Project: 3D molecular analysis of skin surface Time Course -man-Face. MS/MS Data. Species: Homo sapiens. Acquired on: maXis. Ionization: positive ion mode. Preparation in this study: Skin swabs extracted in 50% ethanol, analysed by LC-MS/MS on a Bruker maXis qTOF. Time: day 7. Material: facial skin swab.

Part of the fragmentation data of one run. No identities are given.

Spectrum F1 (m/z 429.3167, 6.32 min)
m/z	norm. int.
91.055	7
106.918	10
123.115	8
131.977	7
133.081	8
204.759	8
219.969	7
225.153	7
227.194	18
234.101	6
238.076	7
270.094	10
291.155	9
309.279	57
365.135	8
365.188	6
367.748	9
404.476	9
412.332	7
416.221	7
427.738	6
429.317	100

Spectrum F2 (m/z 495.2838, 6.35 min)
m/z	norm. int.
133.102	18
146.951	11
149.091	11
211.023	12
227.202	13
229.127	12
255.234	12
258.149	14
263.950	13
271.108	10
339.184	11
383.144	10
401.033	10
414.354	11
415.266	14
419.222	13
442.186	10
463.257	13
475.442	11
491.573	12
493.282	13
495.283	100

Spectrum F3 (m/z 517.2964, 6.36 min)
m/z	norm. int.
125.097	20
171.967	20
243.204	22
248.171	23
282.251	23
329.211	30
334.159	21
385.268	23
407.130	46
428.355	17
447.151	19
473.785	25
480.489	31
496.350	19
498.481	22
507.354	17
514.796	17
514.967	30
515.252	23
515.368	32
515.654	19
517.294	100

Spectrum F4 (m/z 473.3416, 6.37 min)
m/z	norm. int.
102.086	11
109.029	8
115.961	7
121.100	10
133.079	12
195.117	11
221.165	10
236.154	11
237.149	11
281.148	8
309.218	10
339.173	8
395.226	11
407.186	9
410.187	14
431.160	9
449.375	7
456.270	10
469.859	9
470.282	8
471.308	10
473.345	100

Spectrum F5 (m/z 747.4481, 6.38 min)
m/z	norm. int.
110.067	12
120.982	13
173.080	13
191.101	12
255.217	10
258.235	11
261.903	10
339.153	16
366.980	10
465.207	10
475.958	11
531.257	13
575.268	16
604.322	11
611.119	13
643.547	11
716.927	14
731.343	11
744.481	10
744.932	10
745.425	12
747.448	100

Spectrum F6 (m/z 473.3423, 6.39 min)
m/z	norm. int.
113.961	10
130.936	12
196.086	8
203.064	9
227.201	15
227.225	11
241.151	9
309.271	8
339.164	16
350.877	8
353.103	12
355.223	11
403.232	10
406.961	8
416.232	9
437.282	8
439.261	11
449.431	10
454.181	12
470.930	13
471.267	15
473.342	100

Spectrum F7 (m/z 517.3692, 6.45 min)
m/z	norm. int.
211.208	12
228.128	9
228.200	11
239.130	11
247.087	11
257.139	17
302.130	9
315.193	9
320.330	8
351.131	10
381.126	10
383.165	9
439.340	9
459.320	8
477.262	10
506.189	9
514.455	11
514.628	11
515.220	9
515.265	11
515.368	20
517.374	100

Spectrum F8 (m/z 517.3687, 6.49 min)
m/z	norm. int.
131.080	12
219.953	14
234.070	12
274.177	10
305.126	11
347.229	14
372.188	14
401.263	12
424.240	10
434.057	13
449.670	11
503.875	12
514.772	16
514.971	9
515.007	16
515.307	15
515.326	10
515.347	19
515.386	29
515.463	14
515.798	9
517.372	100

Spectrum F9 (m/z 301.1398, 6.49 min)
m/z	norm. int.
123.117	7
129.080	5
137.136	5
147.120	6
205.200	7
227.206	8
245.157	6
258.249	7
260.784	4
267.929	5
283.231	6
285.056	4
285.241	11
298.371	6
299.157	6
299.279	7
299.348	9
301.140	100

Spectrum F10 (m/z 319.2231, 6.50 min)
m/z	norm. int.
148.116	16
157.833	13
192.151	16
207.974	8
221.062	23
224.221	14
257.148	20
257.234	14
259.820	13
272.706	14
279.219	15
282.923	5
299.052	13
300.237	21
301.218	51
302.207	19
305.265	19
306.079	10
317.213	25
319.226	100

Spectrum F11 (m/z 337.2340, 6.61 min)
m/z	norm. int.
135.012	4
147.011	4
157.099	3
185.188	6
189.125	2
227.202	5
265.984	3
275.157	6
277.101	5
279.233	7
281.252	5
283.154	5
291.195	5
291.867	5
295.195	6
296.161	4
303.189	4
328.698	8
334.071	2
334.872	2
335.211	5
337.236	100

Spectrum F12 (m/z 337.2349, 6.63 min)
m/z	norm. int.
113.900	12
142.942	8
145.012	6
155.013	6
175.107	13
223.188	9
231.047	7
236.123	9
260.716	7
263.190	8
292.214	12
295.189	7
299.165	7
321.296	12
327.083	9
327.764	3
335.061	7
337.233	100

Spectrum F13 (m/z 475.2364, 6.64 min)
m/z	norm. int.
200.069	33
252.902	35
270.970	42
283.117	35
352.201	32
353.311	27
355.740	47
366.942	39
367.243	32
408.339	37
409.691	39
424.267	56
424.771	52
425.256	35
441.260	41
457.299	32
464.327	28
468.923	37
472.317	29
472.728	62
473.344	100
473.390	32

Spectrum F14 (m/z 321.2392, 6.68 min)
m/z	norm. int.
156.153	14
239.017	6
265.270	13
276.205	10
278.200	15
279.299	11
282.709	15
285.241	14
286.247	10
287.238	14
295.138	11
301.128	8
303.231	10
303.262	14
304.220	9
304.268	10
313.763	8
319.225	86
321.240	100

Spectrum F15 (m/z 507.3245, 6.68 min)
m/z	norm. int.
107.086	11
159.038	10
171.069	14
172.063	11
174.126	11
215.084	10
231.974	10
232.125	11
271.183	15
299.128	11
317.224	10
320.152	11
331.225	14
421.213	13
430.321	10
435.236	10
486.304	11
497.765	15
503.871	10
504.300	10
504.967	11
507.328	100

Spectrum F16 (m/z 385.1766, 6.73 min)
m/z	norm. int.
85.920	4
142.933	5
172.063	5
215.750	5
261.099	5
271.161	27
272.154	5
272.173	8
276.847	5
283.148	4
289.164	5
314.229	5
315.197	6
342.171	5
342.211	4
375.023	4
382.192	5
382.791	6
382.892	4
383.184	56
383.278	17
385.177	100

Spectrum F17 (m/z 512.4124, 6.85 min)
m/z	norm. int.
133.079	29
213.222	29
222.119	28
227.136	34
239.148	31
302.277	32
305.891	31
348.213	40
348.244	31
383.250	38
396.184	34
444.322	31
451.361	30
452.384	29
456.316	29
490.694	29
494.227	29
495.392	100
495.444	36
496.391	66
510.833	40
512.412	71

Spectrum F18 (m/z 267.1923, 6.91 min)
m/z	norm. int.
156.051	19
191.173	24
207.169	21
229.212	22
265.041	28
267.193	100

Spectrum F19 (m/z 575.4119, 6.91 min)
m/z	norm. int.
225.069	7
250.194	6
267.164	7
275.187	6
301.691	7
322.243	6
338.320	7
404.476	7
465.028	6
509.962	9
531.388	7
541.339	8
543.281	6
554.008	9
554.674	9
564.996	8
571.844	8
572.350	8
573.272	7
573.349	7
573.396	7
575.414	100

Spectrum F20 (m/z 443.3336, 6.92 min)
m/z	norm. int.
187.190	10
191.187	12
191.889	1
226.951	10
283.168	13
309.198	10
326.854	9
335.131	9
401.208	13
405.041	8
409.282	3
425.365	8
427.285	10
439.524	6
439.708	8
441.241	8
441.303	9
441.333	16
443.332	100

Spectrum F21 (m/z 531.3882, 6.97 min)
m/z	norm. int.
124.857	7
206.099	8
263.135	7
271.183	7
285.177	7
304.782	6
351.244	8
374.248	7
386.323	7
411.296	6
414.268	7
423.855	7
471.303	7
484.870	9
497.818	7
509.309	9
512.940	6
528.347	7
528.619	8
529.292	7
529.354	10
531.385	100

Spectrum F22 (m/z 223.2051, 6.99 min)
m/z	norm. int.
94.125	38
95.093	34
108.090	46
109.101	42
121.103	39
135.114	54
149.127	42
184.985	41
199.057	38
203.802	21
205.197	38
206.196	40
219.051	21
223.203	100

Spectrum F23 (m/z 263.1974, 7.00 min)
m/z	norm. int.
90.884	20
121.057	84
259.109	53
261.131	81
261.194	58
263.196	100

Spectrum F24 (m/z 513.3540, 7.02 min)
m/z	norm. int.
107.084	22
157.099	36
168.903	25
195.062	22
270.941	20
275.187	29
285.178	22
289.171	27
323.716	19
332.223	19
373.283	27
414.310	25
421.201	21
427.201	27
449.367	23
451.348	25
476.310	37
479.325	22
510.298	24
510.371	20
511.329	38
513.354	100

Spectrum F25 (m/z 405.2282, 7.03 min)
m/z	norm. int.
185.083	6
221.112	10
251.130	8
280.162	11
295.097	10
315.179	6
318.815	4
322.868	6
323.892	5
324.673	8
325.273	100
326.276	34
327.217	8
328.013	7
339.259	13
345.226	6
381.247	6
402.353	7
402.397	7
403.284	6
403.408	8
405.227	8

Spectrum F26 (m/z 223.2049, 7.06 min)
m/z	norm. int.
97.065	31
97.965	44
109.114	33
121.063	38
136.983	12
148.807	31
148.962	31
149.132	24
153.128	11
163.147	43
172.052	27
179.189	29
204.960	19
205.195	74
205.773	29
206.204	33
207.848	16
217.061	21
223.201	100

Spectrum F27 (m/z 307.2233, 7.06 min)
m/z	norm. int.
133.106	13
156.835	7
203.044	12
223.111	16
242.106	9
264.205	3
267.209	5
273.117	3
273.331	16
286.358	10
289.188	13
305.140	13
305.168	12
305.237	9
305.683	12
307.223	100

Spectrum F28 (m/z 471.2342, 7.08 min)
m/z	norm. int.
142.942	7
221.168	4
223.206	3
234.780	3
271.150	2
311.725	2
330.780	3
347.255	3
367.279	5
368.362	3
391.276	5
391.846	2
392.367	4
392.915	3
401.243	3
403.280	2
411.300	4
457.397	3
461.266	3
469.109	3
469.406	2
471.235	100

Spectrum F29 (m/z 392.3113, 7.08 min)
m/z	norm. int.
111.153	17
154.060	12
178.085	12
207.167	14
208.141	10
208.178	12
233.166	13
236.150	15
236.161	12
237.048	13
262.176	65
263.181	27
264.917	11
297.165	13
297.189	12
311.188	13
319.223	14
353.177	11
368.824	12
375.300	12
390.294	17
392.312	100

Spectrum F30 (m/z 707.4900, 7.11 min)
m/z	norm. int.
111.046	19
249.146	19
309.284	15
341.243	13
352.695	12
359.175	12
378.213	12
382.269	12
419.751	23
458.432	13
465.219	13
471.234	25
473.326	19
483.201	11
525.015	17
532.994	15
587.434	16
642.378	17
704.446	15
704.927	12
705.720	13
707.489	100

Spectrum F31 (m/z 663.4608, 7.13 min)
m/z	norm. int.
132.066	13
154.023	12
280.728	16
305.150	12
323.193	12
343.257	15
350.258	15
385.232	18
389.234	17
403.831	15
408.194	12
534.198	13
539.214	12
577.682	12
584.211	17
627.875	14
652.122	15
660.346	14
661.027	18
661.349	17
661.388	12
663.462	100

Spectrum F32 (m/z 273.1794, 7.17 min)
m/z	norm. int.
91.946	8
96.087	7
103.074	5
110.100	9
121.085	6
157.986	4
159.147	6
207.863	6
209.257	9
211.204	7
212.206	14
213.205	7
223.284	9
229.216	22
230.219	40
231.226	11
247.225	6
247.723	6
248.217	7
249.003	4
256.824	7
273.182	100

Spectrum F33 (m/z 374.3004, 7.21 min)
m/z	norm. int.
135.047	30
153.925	30
193.154	24
195.131	49
241.964	16
257.152	21
295.299	30
309.141	33
322.904	19
349.815	24
355.313	27
355.369	25
357.266	23
372.259	42
372.292	29
374.305	100

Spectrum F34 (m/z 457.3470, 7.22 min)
m/z	norm. int.
114.061	13
118.870	14
177.054	18
195.776	11
196.172	13
233.078	15
321.225	14
328.244	11
361.162	6
410.691	10
449.008	6
455.199	11
457.348	100

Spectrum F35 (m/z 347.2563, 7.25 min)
m/z	norm. int.
210.127	20
247.206	13
251.231	7
274.316	22
287.893	21
296.250	18
304.188	17
305.183	15
307.209	16
307.258	16
327.764	20
336.765	19
342.863	11
343.412	7
345.229	13
347.254	100

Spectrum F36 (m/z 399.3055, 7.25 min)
m/z	norm. int.
102.855	12
136.099	10
214.130	14
253.162	10
267.190	20
299.197	11
301.210	11
304.737	10
310.313	11
319.903	9
336.174	13
361.957	10
364.734	15
372.372	13
379.313	10
379.449	10
382.355	12
382.409	12
396.414	11
397.195	16
397.272	42
399.306	100

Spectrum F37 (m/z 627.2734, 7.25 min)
m/z	norm. int.
176.096	12
195.067	30
285.188	10
294.953	11
346.754	10
349.246	12
376.288	11
439.350	13
455.356	13
480.366	10
487.877	11
500.357	13
527.339	17
545.394	20
559.285	100
560.291	45
561.278	14
606.025	15
607.344	10
624.340	14
625.392	25
625.693	13

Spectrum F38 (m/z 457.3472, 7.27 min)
m/z	norm. int.
211.975	15
245.148	15
282.254	10
307.048	14
339.312	11
343.220	3
397.878	12
403.207	14
412.379	12
414.265	14
417.211	9
421.960	16
455.072	8
455.191	6
455.221	9
457.341	100

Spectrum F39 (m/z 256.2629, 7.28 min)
m/z	norm. int.
116.104	34
123.075	27
125.091	11
125.131	23
149.128	21
159.156	29
185.988	25
231.065	20
234.183	17
256.264	100

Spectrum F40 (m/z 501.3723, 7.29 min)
m/z	norm. int.
105.010	20
162.950	19
226.947	37
277.304	19
278.173	15
278.781	13
350.251	26
362.939	22
365.276	30
366.271	22
367.171	12
368.136	20
376.265	18
409.285	17
475.506	13
475.949	20
479.891	23
483.355	14
495.215	18
499.320	14
499.436	15
501.370	100

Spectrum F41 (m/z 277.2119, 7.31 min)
m/z	norm. int.
118.025	16
237.113	16
244.289	21
277.213	100

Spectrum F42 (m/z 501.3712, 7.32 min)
m/z	norm. int.
158.971	52
184.079	52
203.067	55
226.951	64
260.103	67
283.265	64
323.258	55
356.056	67
367.178	59
435.164	88
437.302	39
447.820	44
457.329	53
464.375	50
475.940	100
482.406	36
484.301	73
493.308	76
493.825	68
498.372	83
498.489	47
499.385	73

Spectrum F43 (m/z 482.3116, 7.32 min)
m/z	norm. int.
136.915	6
187.111	4
199.093	6
211.074	6
214.122	4
273.134	4
279.226	5
283.181	5
299.179	5
301.204	7
308.127	5
367.182	6
369.295	7
414.220	5
441.161	4
468.476	5
471.829	6
476.357	3
479.264	6
479.377	6
480.297	12
482.314	100

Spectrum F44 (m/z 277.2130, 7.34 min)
m/z	norm. int.
175.094	14
183.904	10
207.134	15
222.796	12
268.118	10
275.124	11
277.213	100

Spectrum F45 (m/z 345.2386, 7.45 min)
m/z	norm. int.
187.877	8
197.074	12
205.973	10
207.261	13
237.101	9
240.237	11
263.100	8
264.879	7
265.725	9
273.174	13
276.904	10
287.171	11
287.202	18
289.215	8
297.173	10
299.204	12
328.836	14
343.140	10
343.184	9
343.224	13
343.376	12
345.240	100

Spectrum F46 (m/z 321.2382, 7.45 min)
m/z	norm. int.
119.871	6
195.142	7
203.135	8
241.200	4
251.206	7
275.230	5
277.222	6
277.749	3
277.898	2
279.203	2
281.182	9
286.207	8
289.141	4
295.179	3
299.197	5
316.832	2
319.124	5
319.223	14
321.242	100

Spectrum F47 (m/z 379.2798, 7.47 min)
m/z	norm. int.
121.033	5
165.998	5
232.960	5
236.947	7
247.165	8
252.175	5
265.174	6
266.771	7
282.178	5
293.189	5
294.270	5
299.187	5
302.245	8
317.157	6
319.153	6
361.167	7
368.175	5
376.258	6
377.216	7
377.304	8
377.331	13
379.279	100

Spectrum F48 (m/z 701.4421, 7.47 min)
m/z	norm. int.
245.285	20
299.211	27
317.267	25
338.261	26
345.242	39
362.920	19
384.179	29
420.360	19
430.917	22
432.977	31
501.257	19
524.583	20
568.346	25
578.837	29
615.673	20
633.455	100
634.461	73
650.722	26
651.652	21
665.909	20
692.135	25
699.918	37

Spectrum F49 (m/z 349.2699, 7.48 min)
m/z	norm. int.
93.070	11
137.968	3
149.133	11
162.029	5
217.881	15
228.101	8
236.066	9
280.985	7
283.202	6
287.208	10
288.207	9
304.272	10
306.254	9
333.188	8
339.896	4
345.836	7
347.192	10
347.221	14
347.255	10
349.269	100

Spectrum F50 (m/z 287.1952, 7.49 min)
m/z	norm. int.
90.998	7
105.069	4
109.102	5
140.134	7
142.980	6
153.128	6
161.141	7
175.034	9
191.088	5
220.231	5
222.785	4
226.229	11
227.230	6
241.930	2
243.230	13
243.850	2
244.236	20
245.235	6
261.234	6
262.250	17
263.242	6
287.196	100

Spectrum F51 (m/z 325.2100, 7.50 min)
m/z	norm. int.
126.025	6
168.079	7
189.131	6
195.162	7
197.821	8
225.060	5
245.229	7
262.207	11
263.255	8
264.995	6
271.210	11
271.699	7
277.208	5
281.177	7
285.972	8
287.191	7
299.194	6
305.249	14
318.208	7
323.189	11
323.256	28
325.211	100

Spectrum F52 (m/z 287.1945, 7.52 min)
m/z	norm. int.
106.086	29
131.105	22
156.897	22
162.823	25
195.891	29
200.909	23
208.222	31
215.140	25
222.913	13
223.159	22
241.160	32
243.245	23
244.236	55
245.245	18
262.139	10
262.242	33
268.268	26
287.194	100

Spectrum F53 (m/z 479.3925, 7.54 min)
m/z	norm. int.
108.938	28
127.151	19
133.080	19
134.089	18
249.175	15
263.071	26
264.066	15
269.188	26
283.021	15
283.170	39
300.196	15
329.312	23
363.269	17
367.255	20
367.343	19
373.329	17
377.127	21
414.330	15
463.818	17
474.886	16
476.323	20
479.395	100

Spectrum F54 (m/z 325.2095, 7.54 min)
m/z	norm. int.
77.013	39
105.071	38
139.109	28
163.113	38
199.178	44
214.113	56
259.160	19
259.215	31
262.155	25
264.244	26
279.230	29
287.205	23
299.286	35
317.207	34
323.222	28
323.251	25
325.211	100

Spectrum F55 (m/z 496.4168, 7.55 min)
m/z	norm. int.
161.101	34
198.092	24
226.133	23
226.948	56
231.086	36
244.202	32
246.965	24
283.182	30
285.280	55
342.137	28
348.822	28
362.924	31
380.975	26
405.721	26
406.227	26
430.912	53
441.198	26
451.242	25
479.388	100
480.398	35
493.335	32
496.419	88

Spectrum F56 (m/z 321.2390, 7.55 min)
m/z	norm. int.
133.083	19
192.179	16
193.154	20
200.168	16
235.094	20
239.864	31
281.165	16
319.201	24
319.211	33
319.312	13
321.240	100

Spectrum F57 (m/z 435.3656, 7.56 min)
m/z	norm. int.
126.021	18
133.091	25
141.166	26
143.082	19
177.107	17
195.125	15
221.142	22
239.152	42
240.150	13
241.253	19
285.274	19
286.274	14
301.211	15
325.206	14
325.261	16
326.202	15
347.325	15
368.289	18
369.296	17
372.219	15
432.231	12
435.361	100

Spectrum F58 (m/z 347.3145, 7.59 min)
m/z	norm. int.
121.098	65
127.149	67
151.098	67
179.185	60
235.201	100
253.260	41
260.742	44
263.226	44
304.244	41
308.190	37
308.271	43
320.295	48
327.156	46
328.291	51
345.152	59
345.250	76
347.317	60

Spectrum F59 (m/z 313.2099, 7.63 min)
m/z	norm. int.
90.943	6
108.857	8
133.097	6
145.850	7
165.130	6
181.156	7
207.223	4
219.210	9
231.207	7
249.219	6
250.225	7
261.327	7
267.232	9
270.260	7
297.200	4
306.167	7
311.150	7
311.253	7
313.210	100

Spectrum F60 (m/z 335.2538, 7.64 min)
m/z	norm. int.
75.883	5
90.123	2
132.822	5
176.853	5
185.009	3
186.007	4
214.095	5
214.906	2
233.115	4
245.220	3
265.141	3
270.178	5
284.318	4
291.817	3
295.316	4
317.760	2
319.081	2
319.198	3
320.202	4
333.203	3
333.238	7
335.256	100

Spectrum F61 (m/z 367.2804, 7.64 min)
m/z	norm. int.
153.091	11
189.101	12
203.257	19
228.191	16
231.050	13
235.131	10
259.253	19
267.177	14
281.970	18
306.014	21
308.742	17
311.332	11
319.198	14
325.211	9
328.165	17
355.207	9
363.269	16
365.008	11
365.133	70
365.240	12
365.339	13
367.283	100

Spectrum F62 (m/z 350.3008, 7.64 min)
m/z	norm. int.
156.850	16
312.042	14
319.682	8
320.238	5
320.263	8
321.000	18
342.804	8
348.267	26
350.301	100

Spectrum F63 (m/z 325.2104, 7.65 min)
m/z	norm. int.
116.092	3
144.816	4
161.991	3
165.132	5
171.124	2
186.037	2
214.014	6
225.888	2
247.234	2
251.227	4
258.910	3
261.205	2
279.230	7
317.246	4
320.786	2
322.839	2
323.133	4
323.222	2
323.251	3
325.213	100
